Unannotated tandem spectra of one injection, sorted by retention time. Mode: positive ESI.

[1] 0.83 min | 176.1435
m/z (Th) | Rel. Int.
:--- | :---
176.1436 | 999
166.0286 | 5
161.1189 | 7
161.0825 | 9
148.1118 | 5
148.0743 | 7
134.8519 | 7

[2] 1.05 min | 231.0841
m/z (Th) | Rel. Int.
:--- | :---
231.0838 | 999
213.1270 | 51
189.1271 | 54
189.0919 | 51
185.1330 | 52
185.0970 | 52
175.0756 | 43
171.1166 | 69
157.1013 | 42
143.0851 | 52

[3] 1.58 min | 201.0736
m/z (Th) | Rel. Int.
:--- | :---
201.0739 | 999
177.0687 | 26
173.0952 | 21
159.1150 | 12
155.0850 | 15
148.9762 | 18
145.1004 | 25
145.0640 | 14
128.9505 | 14
61.0399 | 10

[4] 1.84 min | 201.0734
m/z (Th) | Rel. Int.
:--- | :---
201.0739 | 999
186.1047 | 13
177.0697 | 31
173.0958 | 40
159.0812 | 21
145.1011 | 26
119.0178 | 15
99.0792 | 10
80.9724 | 12

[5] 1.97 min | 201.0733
m/z (Th) | Rel. Int.
:--- | :---
201.0739 | 999
183.0845 | 10
177.0698 | 32
173.1323 | 18
173.0957 | 27
145.1013 | 22
145.0660 | 10
131.0854 | 18
126.9925 | 10
119.8617 | 10

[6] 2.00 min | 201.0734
m/z (Th) | Rel. Int.
:--- | :---
201.0739 | 999
183.0808 | 16
183.0085 | 10
177.0688 | 33
176.0604 | 14
173.1322 | 15
173.0949 | 25
170.9733 | 10
145.1006 | 21
138.1378 | 10

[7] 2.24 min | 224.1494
m/z (Th) | Rel. Int.
:--- | :---
219.2345 | 491
206.1555 | 701
206.1177 | 938
206.0806 | 848
181.8059 | 454
179.8776 | 471
165.0906 | 999
164.0693 | 726
150.1274 | 808
138.8935 | 455

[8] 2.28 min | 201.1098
m/z (Th) | Rel. Int.
:--- | :---
201.1098 | 999
177.0711 | 30
173.1318 | 16
173.0953 | 29
168.1839 | 9
145.1012 | 13
145.0652 | 9
130.1225 | 9
95.9008 | 9
75.8761 | 9

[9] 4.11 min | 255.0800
m/z (Th) | Rel. Int.
:--- | :---
255.0839 | 999
237.0923 | 11
219.1199 | 28
163.1105 | 26
157.0835 | 367
139.0729 | 27
139.0000 | 117
130.1590 | 47

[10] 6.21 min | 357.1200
m/z (Th) | Rel. Int.
:--- | :---
357.1158 | 999
299.1103 | 114
285.0943 | 88
255.0845 | 32
243.0350 | 25
242.0354 | 30
241.0319 | 390
231.0839 | 109
227.0525 | 60
143.0314 | 48

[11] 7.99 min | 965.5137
m/z (Th) | Rel. Int.
:--- | :---
965.5137 | 999
934.4219 | 22
689.7847 | 19
646.3105 | 19
530.2858 | 32
472.0373 | 21
447.4939 | 21
385.9928 | 20
156.0387 | 22
110.1148 | 19

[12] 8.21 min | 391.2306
m/z (Th) | Rel. Int.
:--- | :---
391.2310 | 437
374.2238 | 160
373.2203 | 999

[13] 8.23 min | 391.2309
m/z (Th) | Rel. Int.
:--- | :---
391.2311 | 439
374.2239 | 160
373.2204 | 999

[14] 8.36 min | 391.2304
m/z (Th) | Rel. Int.
:--- | :---
391.2308 | 441
374.2236 | 148
373.2202 | 999

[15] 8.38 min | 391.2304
m/z (Th) | Rel. Int.
:--- | :---
391.2305 | 440
374.2233 | 138
373.2198 | 999

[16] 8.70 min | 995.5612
m/z (Th) | Rel. Int.
:--- | :---
995.5604 | 999
684.2751 | 21
630.3896 | 22
369.2146 | 23
338.0337 | 20
182.8133 | 20
161.8248 | 21
129.1189 | 20

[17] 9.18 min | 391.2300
m/z (Th) | Rel. Int.
:--- | :---
391.2303 | 999
373.2203 | 100
333.2150 | 7
332.2129 | 33

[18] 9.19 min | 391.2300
m/z (Th) | Rel. Int.
:--- | :---
391.2302 | 999
373.2202 | 80
333.2151 | 6
332.2127 | 32

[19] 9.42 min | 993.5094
m/z (Th) | Rel. Int.
:--- | :---
993.5087 | 999
982.4952 | 17
937.5077 | 40
936.5120 | 150
935.5026 | 323
853.8679 | 20
389.1772 | 17
345.1504 | 33
272.0311 | 18
121.1604 | 17

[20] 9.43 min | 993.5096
m/z (Th) | Rel. Int.
:--- | :---
993.5085 | 999
937.5123 | 30
936.5078 | 137
935.5024 | 339
877.4952 | 16
573.2825 | 17
433.2044 | 16
389.1780 | 35
377.4193 | 16
345.1506 | 33

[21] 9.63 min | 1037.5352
m/z (Th) | Rel. Int.
:--- | :---
1037.5341 | 999
981.5251 | 61
980.5365 | 218
979.5280 | 357
921.5152 | 24
788.8564 | 23
389.1748 | 39
345.1508 | 37
301.1248 | 24
130.9605 | 23

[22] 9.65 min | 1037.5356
m/z (Th) | Rel. Int.
:--- | :---
1037.5353 | 999
980.5337 | 184
979.5313 | 313
698.7423 | 25
345.1514 | 36

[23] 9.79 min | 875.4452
m/z (Th) | Rel. Int.
:--- | :---
875.4456 | 999
863.5887 | 19
818.4454 | 128
817.4426 | 236
345.1511 | 27

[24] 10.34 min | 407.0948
m/z (Th) | Rel. Int.
:--- | :---
407.0901 | 849
350.1287 | 71
350.0919 | 160
349.1255 | 448
349.0882 | 999
336.1140 | 82
335.1104 | 611
291.0481 | 48
277.0681 | 49
219.0896 | 39

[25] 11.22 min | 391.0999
m/z (Th) | Rel. Int.
:--- | :---
391.0998 | 519
373.2010 | 107
355.1875 | 100
333.0929 | 87
207.1367 | 91
193.0481 | 134
175.0749 | 78
161.0959 | 86
149.0232 | 999
109.1003 | 161

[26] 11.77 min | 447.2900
m/z (Th) | Rel. Int.
:--- | :---
447.2924 | 999
446.2809 | 300

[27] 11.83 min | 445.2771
m/z (Th) | Rel. Int.
:--- | :---
445.2771 | 999

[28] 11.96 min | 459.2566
m/z (Th) | Rel. Int.
:--- | :---
459.2566 | 455
388.2389 | 127
387.2354 | 999

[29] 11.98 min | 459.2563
m/z (Th) | Rel. Int.
:--- | :---
459.2568 | 437
388.2389 | 151
387.2356 | 999

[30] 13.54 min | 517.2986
m/z (Th) | Rel. Int.
:--- | :---
517.2988 | 487
446.2813 | 128
445.2778 | 999

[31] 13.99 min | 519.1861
m/z (Th) | Rel. Int.
:--- | :---
519.1888 | 451
447.2927 | 999
421.1425 | 208
403.1767 | 347
403.1339 | 115
305.0982 | 239
305.0614 | 120
255.0487 | 301
149.0225 | 129
145.0998 | 166

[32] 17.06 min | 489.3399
m/z (Th) | Rel. Int.
:--- | :---
489.3399 | 999
446.2834 | 6

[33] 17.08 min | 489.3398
m/z (Th) | Rel. Int.
:--- | :---
489.3398 | 999
446.2802 | 6

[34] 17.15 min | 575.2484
m/z (Th) | Rel. Int.
:--- | :---
575.2511 | 640
489.1816 | 222
391.1750 | 161
391.1374 | 95
373.1624 | 334
351.1451 | 59
323.1468 | 570
225.0735 | 999
149.0232 | 133
139.0002 | 92

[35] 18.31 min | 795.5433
m/z (Th) | Rel. Int.
:--- | :---
795.5437 | 999
149.0237 | 8

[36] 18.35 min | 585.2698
m/z (Th) | Rel. Int.
:--- | :---
383.1124 | 64
293.1384 | 149
275.1278 | 119
253.1071 | 351
217.0859 | 421
207.0652 | 210
189.0547 | 185
150.0267 | 86
149.0233 | 999
69.0697 | 74

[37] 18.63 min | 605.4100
m/z (Th) | Rel. Int.
:--- | :---
605.4142 | 999
563.3670 | 44
562.3655 | 20

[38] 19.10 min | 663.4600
m/z (Th) | Rel. Int.
:--- | :---
663.4553 | 999
621.4114 | 37
620.4077 | 57
495.2329 | 8

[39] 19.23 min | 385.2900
m/z (Th) | Rel. Int.
:--- | :---
385.2928 | 999
328.1444 | 5
149.0233 | 18

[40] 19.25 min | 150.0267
m/z (Th) | Rel. Int.
:--- | :---
150.0267 | 999
122.0316 | 118
121.0281 | 17
112.0469 | 7
94.0366 | 8
66.0418 | 8

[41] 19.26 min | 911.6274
m/z (Th) | Rel. Int.
:--- | :---
911.6262 | 999

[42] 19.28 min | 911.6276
m/z (Th) | Rel. Int.
:--- | :---
911.6270 | 999

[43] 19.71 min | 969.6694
m/z (Th) | Rel. Int.
:--- | :---
969.6694 | 999

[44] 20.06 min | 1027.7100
m/z (Th) | Rel. Int.
:--- | :---
1027.7124 | 999
475.2785 | 27
83.7424 | 32

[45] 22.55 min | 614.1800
m/z (Th) | Rel. Int.
:--- | :---
357.0681 | 301
305.0177 | 233
301.0593 | 556
299.0612 | 228
287.0078 | 465
270.9749 | 228
241.0918 | 425
239.0951 | 335
167.0552 | 323
91.0571 | 999

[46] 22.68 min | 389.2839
m/z (Th) | Rel. Int.
:--- | :---
292.1107 | 131
265.1585 | 625
264.1514 | 999
263.1430 | 359
249.1268 | 482
247.1489 | 368
181.1020 | 132
90.8827 | 129
83.0854 | 276
69.0696 | 751

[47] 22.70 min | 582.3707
m/z (Th) | Rel. Int.
:--- | :---
537.3110 | 389
467.2341 | 985
433.7728 | 35
397.1561 | 999
332.7801 | 40
327.0773 | 520
212.9191 | 35
206.2010 | 35
175.0110 | 38
71.0850 | 84

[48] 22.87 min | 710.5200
m/z (Th) | Rel. Int.
:--- | :---
553.3346 | 283
552.3281 | 101
497.2724 | 999
496.2696 | 801
495.2652 | 199
441.2091 | 261
440.2062 | 308
439.2013 | 78
384.1443 | 54
91.9410 | 45

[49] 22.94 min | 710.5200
m/z (Th) | Rel. Int.
:--- | :---
553.3349 | 234
552.3285 | 92
497.2721 | 999
496.2700 | 865
495.2681 | 172
441.2091 | 249
440.2062 | 370
439.2042 | 142
378.4321 | 60
228.2061 | 93

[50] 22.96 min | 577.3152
m/z (Th) | Rel. Int.
:--- | :---
467.2385 | 48
341.2454 | 60
321.1840 | 53
236.0949 | 999
232.1543 | 265
218.0840 | 74
132.1015 | 37
86.0961 | 260

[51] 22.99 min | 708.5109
m/z (Th) | Rel. Int.
:--- | :---
607.3882 | 30
551.3284 | 212
495.2657 | 999
439.2026 | 357
383.1408 | 57

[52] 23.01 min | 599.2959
m/z (Th) | Rel. Int.
:--- | :---
599.2968 | 171
536.6362 | 61
489.2244 | 196
392.2401 | 999
363.2209 | 59
292.1882 | 92
258.0772 | 469
254.1369 | 90
159.0722 | 62
156.8477 | 56

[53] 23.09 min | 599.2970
m/z (Th) | Rel. Int.
:--- | :---
599.2993 | 220
491.1033 | 66
489.2253 | 152
480.8081 | 66
392.2406 | 999
389.1699 | 112
258.0767 | 437
234.0743 | 64
125.8747 | 90
74.0496 | 65

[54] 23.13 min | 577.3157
m/z (Th) | Rel. Int.
:--- | :---
431.2580 | 31
341.2438 | 62
321.1862 | 33
236.0951 | 999
232.1543 | 278
218.0840 | 56
132.1019 | 39
86.0962 | 260

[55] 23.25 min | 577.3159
m/z (Th) | Rel. Int.
:--- | :---
467.2404 | 49
341.2424 | 53
236.0951 | 999
232.1544 | 290
218.0833 | 67
86.0962 | 287

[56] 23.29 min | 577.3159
m/z (Th) | Rel. Int.
:--- | :---
485.8380 | 49
467.2372 | 33
423.2087 | 32
341.2406 | 35
321.1830 | 35
236.0952 | 999
232.1540 | 228
218.0848 | 48
86.0962 | 232
72.0783 | 31

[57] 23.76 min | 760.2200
m/z (Th) | Rel. Int.
:--- | :---
361.0262 | 318
359.0284 | 452
301.0594 | 596
300.0627 | 436
299.0619 | 999
239.0951 | 386
225.0432 | 271
167.0554 | 751
149.0451 | 265
91.0572 | 742

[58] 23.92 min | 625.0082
m/z (Th) | Rel. Int.
:--- | :---
529.0200 | 999
500.9890 | 254
465.1263 | 117
463.1276 | 104
396.9924 | 199
394.9953 | 212
244.9997 | 120
243.0017 | 141
164.0820 | 67
153.0006 | 173

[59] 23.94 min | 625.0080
m/z (Th) | Rel. Int.
:--- | :---
529.0193 | 999
500.9886 | 234
465.1245 | 132
463.1280 | 109
396.9929 | 207
394.9944 | 193
352.9460 | 66
244.9988 | 143
243.0011 | 130
153.0002 | 167

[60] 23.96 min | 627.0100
m/z (Th) | Rel. Int.
:--- | :---
531.0175 | 999
529.0202 | 94
502.9865 | 254
465.1241 | 285
423.0779 | 75
396.9924 | 404
354.9445 | 89
244.9997 | 312
164.0830 | 56
153.0005 | 150

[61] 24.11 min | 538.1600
m/z (Th) | Rel. Int.
:--- | :---
361.0259 | 173
346.9751 | 340
301.0598 | 999
300.0626 | 355
299.0620 | 768
239.0950 | 141
169.0519 | 147
167.0556 | 583
149.0446 | 195
91.0573 | 324

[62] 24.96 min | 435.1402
m/z (Th) | Rel. Int.
:--- | :---
430.1360 | 90
412.1240 | 183
407.1195 | 999
392.0984 | 73
389.1082 | 347
387.0937 | 80
369.0822 | 610
367.0650 | 166
269.0995 | 66
177.0003 | 61

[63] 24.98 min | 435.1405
m/z (Th) | Rel. Int.
:--- | :---
430.1318 | 92
412.1247 | 225
407.1183 | 999
392.0933 | 56
389.1085 | 365
387.0908 | 103
369.0819 | 626
367.0644 | 158
349.0497 | 60
269.0958 | 60

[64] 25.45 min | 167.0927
m/z (Th) | Rel. Int.
:--- | :---
167.0914 | 672
150.0663 | 105
149.0232 | 222
139.0976 | 463
125.0820 | 999
122.0710 | 575
121.0637 | 64
105.0326 | 84
81.0439 | 77
79.0539 | 488

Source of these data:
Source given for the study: environmental samples
MS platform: Q Exactive
Preparation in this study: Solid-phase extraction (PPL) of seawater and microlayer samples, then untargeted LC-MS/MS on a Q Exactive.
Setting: seaspray mesocosm
Extract: solid-phase extraction (PPL)
Material: filter
Project: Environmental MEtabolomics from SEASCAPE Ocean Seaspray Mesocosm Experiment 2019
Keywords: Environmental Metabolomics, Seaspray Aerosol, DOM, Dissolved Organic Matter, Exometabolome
